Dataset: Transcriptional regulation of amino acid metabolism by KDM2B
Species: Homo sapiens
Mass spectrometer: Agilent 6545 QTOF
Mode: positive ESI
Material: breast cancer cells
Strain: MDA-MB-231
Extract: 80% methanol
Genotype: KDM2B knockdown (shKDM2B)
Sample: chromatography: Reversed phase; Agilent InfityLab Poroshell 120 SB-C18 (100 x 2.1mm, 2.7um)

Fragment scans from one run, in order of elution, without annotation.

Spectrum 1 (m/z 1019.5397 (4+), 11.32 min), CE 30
416.2131:999 955.8262:333 970.0320:329 988.5177:462 988.8358:534 1007.5293:320 1050.5610:321 1083.2598:314 1083.5959:436 1083.8911:353 1116.6088:506 1116.9231:312 1154.3073:445 1154.6000:517 1260.3270:332 1260.6665:406 1261.0062:457 1293.0320:393

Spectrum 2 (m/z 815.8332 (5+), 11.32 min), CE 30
416.2144:848 788.1721:589 807.4249:758 812.6968:777 812.9425:833 813.1804:530 837.4411:514 837.7105:773 865.9631:659 866.2266:999 866.4692:530 906.8164:587 955.4867:817 955.8123:742 988.5164:535 988.8647:737 1050.5724:572 1083.8931:637

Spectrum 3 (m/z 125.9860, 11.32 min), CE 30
84.9604:999 93.8763:85 116.9716:69

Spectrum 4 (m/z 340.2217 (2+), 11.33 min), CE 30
57.0345:49 58.0659:34 59.0502:74 69.0707:34 72.0817:56 81.0707:41 85.0652:36 98.0966:116 99.0807:55 113.0601:138 116.0709:177 124.1123:37 125.0965:97 142.1220:67 158.1170:999 159.1214:72 176.1289:110 193.1233:64

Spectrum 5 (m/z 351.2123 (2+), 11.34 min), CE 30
58.0659:183 70.4201:68 72.0816:159 87.0450:108 88.0761:97 98.0965:267 113.0601:129 116.0708:461 123.0815:71 140.1439:140 158.1169:891 159.1212:81 239.0894:92 320.1947:400 351.2124:189 423.2353:95 544.3099:999 545.3145:208

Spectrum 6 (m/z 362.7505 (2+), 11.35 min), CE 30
58.0657:241 59.0501:109 70.0841:308 97.0653:233 98.0965:120 99.0442:147 101.0602:119 113.0601:189 116.1077:199 123.0802:123 127.0757:95 136.0623:148 140.1439:212 157.0869:120 158.1169:999 159.1213:156 202.1243:110 320.1957:279

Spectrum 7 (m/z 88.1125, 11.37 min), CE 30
56.0506:48 69.0706:47 70.0661:999 72.9988:103

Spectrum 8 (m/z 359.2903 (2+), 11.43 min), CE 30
57.0707:30 58.0659:894 140.1439:999 141.1470:68 327.1763:56 439.3058:153 440.3042:39 466.3136:105 578.4439:253 579.4473:77

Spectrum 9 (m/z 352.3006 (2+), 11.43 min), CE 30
57.0708:54 58.0659:867 140.1438:999 141.1469:83 313.1984:75 334.2139:211 335.2130:139 425.3236:145 452.3375:117 564.4631:242 565.4576:70

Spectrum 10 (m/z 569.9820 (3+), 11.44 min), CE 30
120.0798:316 175.1183:506 183.1494:231 186.0876:292 324.1827:169 437.2149:253 460.7647:240 550.3088:259 647.3478:999 648.3519:300 705.4111:335 705.9089:231 760.4470:187 763.4592:173 769.4363:153 797.9536:334 798.4504:275 801.4332:151

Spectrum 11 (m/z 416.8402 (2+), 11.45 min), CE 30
58.0659:766 70.2145:97 140.1437:999 141.1469:59 442.2812:157 443.2863:38 554.3965:72 581.4102:335 582.4211:82 693.5379:220 694.5392:81 720.5467:151 721.5512:54

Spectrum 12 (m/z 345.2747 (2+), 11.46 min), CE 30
57.0708:43 58.0660:957 70.0940:38 89.0604:35 140.1439:999 141.1470:95 411.2729:135 438.2841:59 550.4080:243 551.4122:77

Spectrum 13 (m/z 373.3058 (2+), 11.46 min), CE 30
57.0708:64 58.0659:907 140.1438:999 141.1472:73 355.2106:34 467.3352:52 494.3477:66 544.4304:32 606.4788:115 607.4777:47

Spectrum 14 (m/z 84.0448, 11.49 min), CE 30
53.0031:7 55.0551:161 56.0506:199 71.0782:9 84.0453:999

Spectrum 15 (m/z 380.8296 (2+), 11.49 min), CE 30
57.0708:92 58.0659:822 140.1438:999 141.1468:70 338.2310:35 354.8363:59 477.3632:38 491.3850:35 589.4806:48 603.5027:74 604.4893:34 621.5164:50 622.4727:33

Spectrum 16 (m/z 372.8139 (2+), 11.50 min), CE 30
57.0709:129 58.0659:854 140.1439:999 141.1472:66 288.1685:91 354.2222:100 466.3508:103 493.3654:135 494.3599:33 605.4807:196 606.4880:110

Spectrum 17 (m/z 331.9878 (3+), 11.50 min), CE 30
70.0571:80 98.9844:183 140.1439:999 141.1469:99 169.0847:33 176.9901:35 315.2909:33 371.8509:95 372.3474:51 427.9153:117 428.4108:64 464.4168:42 603.5638:182 604.5535:77 715.6746:191 716.6905:122 741.6879:53 742.6851:50

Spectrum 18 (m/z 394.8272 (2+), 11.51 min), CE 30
57.0709:196 58.0659:819 140.1438:999 141.1470:70 209.1171:33 338.7627:41 398.2534:143 510.3740:66 537.3940:306 538.3910:83 649.5175:265 650.5272:77 676.5153:83 677.5157:41

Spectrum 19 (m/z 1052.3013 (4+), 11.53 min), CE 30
309.1584:280 314.1508:999 416.2128:971 530.2551:324 955.8315:565 970.0322:399 970.2614:326 1050.5724:306 1083.2568:330 1083.5951:326 1116.6053:441 1154.2996:719 1154.6210:549 1154.9724:324 1292.6796:519 1293.0322:729 1293.3411:353 1731.4268:277

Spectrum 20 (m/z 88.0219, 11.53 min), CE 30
56.0506:47 60.0817:35 69.0706:82 70.0661:999 72.9987:106

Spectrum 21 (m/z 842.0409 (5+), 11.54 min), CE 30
314.1520:999 416.2148:700 812.9387:338 830.4291:340 837.4412:482 906.4844:340 910.9792:325 955.8340:375 956.5071:311 1050.5402:345 1050.8955:369 1051.2186:313 1083.2568:326 1083.5951:316 1084.2382:383 1116.2516:447 1116.9240:359 1154.3026:456

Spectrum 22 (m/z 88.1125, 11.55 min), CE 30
56.0506:42 69.0706:38 70.0661:999 72.9987:103

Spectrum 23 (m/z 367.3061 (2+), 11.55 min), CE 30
57.0708:55 58.0659:966 59.0695:38 71.8246:35 83.0861:32 123.0802:37 140.1439:999 141.1469:97 160.0431:125 217.0634:46 423.3096:96 437.3278:31 562.4452:247 563.4447:80 576.4521:92 577.4642:44

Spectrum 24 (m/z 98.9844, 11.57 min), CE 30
55.0551:11 56.0502:7 70.0661:6 71.0498:15 72.0451:10 81.0706:7 83.0861:6 98.9844:999

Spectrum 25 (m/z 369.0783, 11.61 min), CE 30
58.0660:125 123.0440:44 140.1438:87 261.0208:999 262.0232:67 275.0363:344 287.1091:40 288.1130:39 369.0778:592

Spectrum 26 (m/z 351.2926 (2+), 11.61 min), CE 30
57.0708:41 58.0659:799 59.0691:33 64.1131:31 140.1436:999 141.1469:77 141.5677:33 169.9388:31 175.1136:37 239.4088:31 343.5618:39 423.3093:163 450.3267:39 562.4493:230 563.4447:75

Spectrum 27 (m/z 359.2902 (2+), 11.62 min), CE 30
57.0708:47 58.0659:818 70.3837:58 140.1439:999 141.1467:102 327.1762:48 439.3017:103 466.3115:88 578.4409:241 579.4434:57

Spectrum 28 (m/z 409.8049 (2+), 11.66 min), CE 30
57.0709:290 58.0659:688 70.1575:67 140.1438:999 141.1469:97 297.2634:40 314.7552:35 350.2285:30 446.3293:35 489.3658:111 558.4423:39 601.4849:94 628.5012:78

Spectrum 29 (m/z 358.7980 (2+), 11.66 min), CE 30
57.0709:126 58.0659:949 69.9173:119 88.0761:38 115.0763:32 140.1438:999 141.1462:100 255.2162:77 326.1961:86 358.7997:35 438.3183:74 439.3122:31 465.3306:164 466.3307:49 577.4538:212 578.4521:117 604.4611:49

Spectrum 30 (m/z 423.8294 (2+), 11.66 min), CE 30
94.1565:30 95.0853:30 116.0709:125 129.6970:31 140.1438:999 141.1469:102 165.5300:30 167.8054:34 192.6586:31 345.2409:34 456.2579:127 559.9976:33 568.3860:53 595.3913:209 596.3959:71 703.4429:38 707.5183:223 708.5133:71

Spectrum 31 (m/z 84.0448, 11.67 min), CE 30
55.0551:141 56.0506:199 56.9659:6 71.0782:14 71.9530:10 84.0453:999

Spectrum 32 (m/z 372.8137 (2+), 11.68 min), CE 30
57.0708:84 58.0659:917 59.0695:32 140.1437:999 141.1468:71 354.2220:123 466.3509:82 493.3649:258 494.3651:58 605.4927:289 606.4847:77

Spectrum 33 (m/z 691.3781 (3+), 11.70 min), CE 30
166.0869:547 175.0872:312 200.0714:478 221.0920:415 228.1343:527 230.1509:601 246.0757:979 263.1007:949 280.1281:999 325.1870:449 396.2274:740 414.2370:857 513.3077:741 677.3818:326 677.8837:383 715.3957:493 852.4659:358 853.4583:348

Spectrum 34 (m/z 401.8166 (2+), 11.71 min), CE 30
57.0708:82 58.0659:919 88.0761:36 97.0653:37 116.3501:31 140.1438:999 141.1469:81 412.2305:136 524.3555:121 551.3640:143 663.4909:173 664.4929:75 793.2760:32

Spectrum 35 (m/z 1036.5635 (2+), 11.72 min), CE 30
228.1343:489 230.1509:679 246.0762:252 263.1053:268 280.1287:429 299.1731:411 325.1867:693 396.2242:999 397.2299:295 414.2390:937 415.2407:237 513.3016:544 514.3068:212 616.3174:277 667.3777:258 715.3957:462 852.4659:362 965.5493:304

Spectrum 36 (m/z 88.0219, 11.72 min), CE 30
56.0505:45 60.0817:35 69.0706:66 70.0661:999 72.9987:93

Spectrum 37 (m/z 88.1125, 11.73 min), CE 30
56.0502:40 60.0816:46 70.0661:999 72.9988:106

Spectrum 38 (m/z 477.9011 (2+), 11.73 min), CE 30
72.1072:43 97.0653:41 123.0802:32 140.1437:999 141.1469:88 399.8408:66 400.3494:53 455.9069:52 520.4146:136 631.5410:47 632.5356:69 659.5500:321 660.5466:92 743.6652:55 771.6754:167 772.6651:68 798.6860:40

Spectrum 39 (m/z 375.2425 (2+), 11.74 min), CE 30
57.0708:55 58.0659:498 70.9511:40 72.0816:48 83.0501:999 88.0761:42 97.0653:56 98.0973:85 113.0601:54 115.0763:67 116.1076:231 123.0802:34 127.0754:90 140.1437:392 141.1469:70 158.1170:697 159.1212:42 176.1290:48

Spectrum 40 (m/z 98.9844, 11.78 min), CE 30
58.0298:7 69.0341:6 71.0498:10 83.0861:10 98.9844:999

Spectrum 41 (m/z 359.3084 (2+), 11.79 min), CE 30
57.0708:49 58.0659:890 59.0695:31 140.1440:999 141.1471:83 327.2120:85 439.3420:94 466.3527:107 467.3580:32 578.4706:176 579.4756:60

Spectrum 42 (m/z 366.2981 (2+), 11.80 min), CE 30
57.0708:34 58.0663:791 140.1438:999 141.1469:73 341.1948:84 453.3160:115 480.3271:126 592.4556:225 593.4550:74

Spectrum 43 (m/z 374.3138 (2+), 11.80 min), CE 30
57.0708:43 58.0659:887 83.0502:90 140.1439:999 141.1471:94 158.1171:63 437.3214:116 451.3376:38 464.3347:46 576.4574:175 577.4695:59 590.4778:92 591.4833:37

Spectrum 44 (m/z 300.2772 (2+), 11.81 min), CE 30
58.0663:999 140.1437:718 141.1468:50 263.7334:224 264.2341:84 300.2801:338 321.2735:73 347.2941:43 348.2899:82 460.4092:631 461.4133:193 486.4334:216 487.4324:76

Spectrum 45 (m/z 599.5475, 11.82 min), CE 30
58.0659:107 140.1436:313 260.2788:10 348.2908:13 460.4166:141 461.4221:27 486.4336:43 487.4214:90 488.4231:13 599.5443:999

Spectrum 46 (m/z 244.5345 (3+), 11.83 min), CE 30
57.0709:803 58.0660:999 70.4824:142 74.0970:90 135.1174:79 140.1438:992 141.1469:87 153.1279:160 169.0847:68 180.1747:72 185.1546:95 195.1529:62 201.1575:124 209.1544:79 212.1644:76 226.1791:279 341.1944:59 480.3247:158

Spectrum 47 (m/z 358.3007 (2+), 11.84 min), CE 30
57.0709:33 58.0659:863 140.1439:999 141.1471:66 437.3216:127 464.3338:66 576.4571:183 577.4680:53 578.4724:44

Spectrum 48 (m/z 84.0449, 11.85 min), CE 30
53.0397:6 55.0551:129 56.0502:182 56.9659:10 68.0253:7 71.9530:8 84.0453:999

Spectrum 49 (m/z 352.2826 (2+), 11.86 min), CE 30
57.0708:58 58.0659:999 59.0695:35 70.9675:42 140.1439:990 141.1469:58 313.1618:47 425.2911:120 452.2993:94 453.2961:34 564.4247:235 565.4282:69

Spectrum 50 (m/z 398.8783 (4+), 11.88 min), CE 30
140.1429:999 141.1469:70 169.0847:40 545.4921:113 545.9879:52 601.5505:169 602.0526:124 657.6257:107 658.1218:76 923.8136:45 950.8372:64 951.8112:52 1062.9537:104 1063.9735:95 1089.9839:61 1175.1123:89 1176.1063:77 1203.0718:38

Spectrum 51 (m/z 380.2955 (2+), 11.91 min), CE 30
55.0551:38 57.0708:55 58.0660:975 97.0653:75 99.0451:41 101.0602:36 113.0601:61 123.0802:34 140.1439:999 141.1467:98 354.8363:48 369.1853:56 446.3203:39 481.3197:82 508.3197:61 558.4423:72 620.4444:79 621.4576:36

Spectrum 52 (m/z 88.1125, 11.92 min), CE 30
56.0506:44 70.0662:999 72.9987:118

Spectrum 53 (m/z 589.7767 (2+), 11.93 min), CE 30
86.0970:762 87.0557:116 114.0552:238 132.1017:115 136.0761:362 159.0909:999 160.0947:119 216.1144:266 229.1179:117 244.1078:266 298.1403:95 329.1609:157 349.1493:179 357.1552:154 358.1495:150 471.2014:114 542.2319:328 547.2363:97

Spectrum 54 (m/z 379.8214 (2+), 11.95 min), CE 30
57.0709:77 58.0659:918 97.0653:41 140.1438:999 141.1470:82 368.2390:111 480.3645:78 507.3767:166 619.4957:202 620.5185:62

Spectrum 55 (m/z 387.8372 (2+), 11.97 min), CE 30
57.0708:78 58.0659:866 89.0602:163 133.0862:109 140.1438:999 141.1469:71 143.0702:37 177.1130:45 352.2451:37 366.2627:50 464.3694:37 478.3837:41 491.3863:81 505.3975:91 603.5065:111 617.5243:109 618.5146:41 635.5337:43

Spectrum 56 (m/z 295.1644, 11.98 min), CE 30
69.9407:40 73.0402:74 217.1212:44 235.1315:999 236.1361:67 236.8773:38

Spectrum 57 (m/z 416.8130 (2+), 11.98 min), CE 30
58.0659:709 59.0501:74 88.0761:42 102.0551:350 123.0802:32 140.1438:999 141.1469:80 239.0648:391 240.0706:33 374.2424:472 503.3776:105 504.3859:33 615.5107:112 616.5062:42 642.5189:79 691.5110:31 692.5297:32 720.4862:34

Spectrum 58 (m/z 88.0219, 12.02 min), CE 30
56.0503:46 60.0817:40 69.0707:66 70.0661:999 72.9987:105

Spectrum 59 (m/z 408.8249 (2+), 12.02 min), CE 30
57.0709:99 58.0659:798 140.1437:999 141.1469:88 297.2585:36 426.2498:106 538.3729:62 565.3757:129 566.3864:35 677.5009:182 678.5036:81

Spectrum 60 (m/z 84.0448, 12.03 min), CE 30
55.0551:142 56.0502:210 71.9530:15 84.0453:999

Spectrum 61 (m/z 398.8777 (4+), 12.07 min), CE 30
140.1429:999 141.1469:69 545.4900:87 545.9999:48 601.5485:149 602.0547:95 602.5627:43 657.6093:125 658.1166:85 658.6185:55 950.8372:73 951.8390:58 1062.9551:162 1063.9634:98 1089.9839:46 1175.0741:76 1176.1062:64 1202.1224:49

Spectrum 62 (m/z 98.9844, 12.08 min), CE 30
55.0551:11 56.0506:9 58.9573:6 61.0319:6 70.0661:9 71.0498:12 81.0706:11 83.0861:10 98.9844:999

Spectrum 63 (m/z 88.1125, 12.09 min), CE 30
56.0502:38 70.0661:999 72.9987:115

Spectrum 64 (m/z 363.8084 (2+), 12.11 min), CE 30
57.0709:89 58.0659:999 70.0661:57 140.1438:974 141.1470:73 152.0570:62 336.2164:39 448.3421:80 475.3554:90 587.4764:141 588.4774:45

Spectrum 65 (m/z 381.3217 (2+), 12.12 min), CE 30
57.0709:41 58.0659:780 59.0695:30 140.1438:999 141.1467:76 339.2126:34 451.3442:107 465.3580:33 478.3555:101 479.3577:33 492.3679:34 590.4751:155 591.4840:55 604.4917:91 605.4913:38

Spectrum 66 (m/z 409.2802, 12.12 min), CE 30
57.0708:33 58.0659:169 69.8774:56 140.1438:147 292.2004:999 293.2072:109

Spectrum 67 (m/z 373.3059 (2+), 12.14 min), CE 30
57.0708:52 58.0663:823 140.1439:999 141.1469:83 355.2113:92 467.3369:97 494.3454:150 495.3461:36 606.4724:217 607.4785:66

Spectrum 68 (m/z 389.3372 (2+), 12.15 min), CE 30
57.0709:78 58.0659:906 133.0864:49 140.1437:999 141.1468:98 449.3585:44 463.3743:55 481.3848:49 588.4987:89 589.5077:36 602.5093:71 606.5102:65 607.5030:36 620.5182:47

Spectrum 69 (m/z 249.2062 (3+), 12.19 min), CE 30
57.0709:493 58.0660:999 71.0680:51 95.0862:42 109.1013:43 140.1440:938 141.1469:87 161.0965:128 169.0847:36 193.1236:58 200.4989:39 204.1371:60 302.7834:44 358.3425:49 358.8448:39 464.4168:63 494.3426:75 576.5440:55

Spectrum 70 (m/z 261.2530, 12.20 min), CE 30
57.0708:407 68.0104:261 81.0706:410 83.0861:475 83.9176:336 95.0862:388 97.0653:533 99.0807:280 111.0443:364 137.1328:282 161.1333:790 163.1483:999 179.1173:687 181.1581:713 198.1846:644 216.1956:301

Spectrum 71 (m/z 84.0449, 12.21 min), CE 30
55.0551:138 56.0506:184 67.0551:6 71.9524:9 84.0453:999

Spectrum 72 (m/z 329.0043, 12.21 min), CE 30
58.0658:57 98.9843:999 140.1439:32 174.9928:95 176.9901:41

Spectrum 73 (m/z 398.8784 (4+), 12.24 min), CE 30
140.1430:999 141.1475:89 545.4922:87 545.9999:42 601.5500:173 602.0569:111 602.5616:64 615.0568:46 657.6076:95 658.1184:90 671.1216:49 950.8452:84 951.8390:51 1062.9534:164 1063.9663:108 1175.0853:73 1176.1006:86 1202.1223:44

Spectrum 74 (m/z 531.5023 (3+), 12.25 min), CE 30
140.1429:999 141.1469:64 671.1217:116 671.6167:112 672.1287:70 727.1908:49 727.6932:59 728.1775:46 950.8372:63 1062.9539:62 1063.9735:44 1089.9839:97 1090.9744:60 1175.0741:57 1202.0872:183 1203.1113:117 1314.2371:142 1315.2318:74
